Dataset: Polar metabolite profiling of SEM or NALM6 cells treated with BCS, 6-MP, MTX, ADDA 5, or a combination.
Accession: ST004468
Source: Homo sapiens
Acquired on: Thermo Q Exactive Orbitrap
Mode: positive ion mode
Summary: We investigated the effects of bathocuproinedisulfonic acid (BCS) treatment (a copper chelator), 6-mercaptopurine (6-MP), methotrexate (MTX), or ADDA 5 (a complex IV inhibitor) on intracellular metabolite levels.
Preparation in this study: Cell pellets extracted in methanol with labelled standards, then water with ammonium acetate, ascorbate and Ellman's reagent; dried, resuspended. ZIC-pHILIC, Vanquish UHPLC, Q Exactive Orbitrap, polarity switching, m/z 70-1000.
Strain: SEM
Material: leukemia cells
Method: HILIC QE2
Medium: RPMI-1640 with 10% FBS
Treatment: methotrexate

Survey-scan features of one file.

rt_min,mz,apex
10.43,162.040,2.5e5
10.43,188.055,2.4e5
10.43,216.050,2.4e5
10.43,177.066,2.4e5
10.43,345.042,2.4e5
10.43,406.037,2.2e5
10.43,194.066,2.2e5
10.43,100.039,2.0e5
10.43,423.124,1.9e5
10.43,224.055,1.9e5
10.43,320.097,1.9e5
10.43,157.134,1.9e5
10.43,210.197,1.8e5
10.43,315.081,1.8e5
10.43,323.060,1.8e5
10.43,352.106,1.8e5
10.43,284.097,1.8e5
10.43,268.045,1.7e5
10.43,124.039,1.6e5
10.43,419.093,1.5e5
10.43,267.061,1.5e5
10.45,366.065,1.6e6
10.45,365.082,1.5e6
10.45,276.071,1.5e6
10.45,304.066,1.1e6
10.45,206.066,1.1e6
10.45,251.087,1.1e6
10.45,324.092,1.1e6
10.45,340.087,1.0e6
10.45,232.081,9.8e5
10.45,260.076,8.6e5
10.45,160.060,6.4e5
10.45,234.060,6.2e5
10.45,285.071,6.0e5
10.45,295.113,6.0e5
10.45,104.071,5.4e5
10.45,363.054,5.4e5
10.45,242.066,4.8e5
10.45,351.043,4.4e5
10.45,141.018,4.3e5
10.45,348.055,3.7e5
10.45,268.102,3.7e5
10.45,383.092,3.4e5
10.45,322.096,3.1e5
10.45,236.124,3.0e5
10.45,289.055,2.8e5
10.45,379.097,2.8e5
10.45,141.041,2.6e5
10.45,532.114,2.5e5
10.45,200.056,2.5e5
10.45,409.108,2.5e5
10.45,462.054,2.3e5
10.45,202.071,2.1e5
10.45,143.045,2.0e5
10.45,274.103,2.0e5
10.45,240.050,1.9e5
10.45,426.124,1.9e5
10.45,153.066,1.9e5
10.45,114.055,1.6e5
10.45,307.065,1.6e5
10.45,157.061,1.5e5
10.45,435.124,1.5e5
10.45,375.102,1.3e5
10.45,270.060,1.3e5
10.48,244.045,1.5e6
10.48,273.071,7.1e5
10.48,415.119,6.6e5
10.48,449.090,3.4e5
10.48,154.050,3.4e5
10.48,182.045,3.2e5
10.48,350.119,2.9e5
10.48,277.066,2.9e5
10.48,113.023,2.9e5
10.48,378.102,2.8e5
10.48,394.108,2.3e5
10.48,420.113,1.4e5
10.48,410.128,1.4e5
10.48,385.037,1.3e5
10.50,226.056,1.1e6
10.50,277.102,9.2e5
10.50,158.045,8.3e5
10.50,248.124,4.8e5
10.50,571.124,3.5e5
10.50,140.034,3.2e5
10.50,247.092,3.0e5
10.50,421.108,2.4e5
10.50,408.113,2.1e5
10.50,415.097,2.0e5
10.50,150.027,1.9e5
10.50,137.071,1.8e5
10.50,227.066,1.7e5
10.50,312.092,1.5e5
10.50,607.100,1.5e5
10.50,355.097,1.3e5
10.52,168.029,1.5e6
10.52,186.040,6.1e5
10.52,367.097,5.2e5
10.52,169.013,3.5e5
10.52,405.113,2.7e5
10.52,141.139,2.1e5
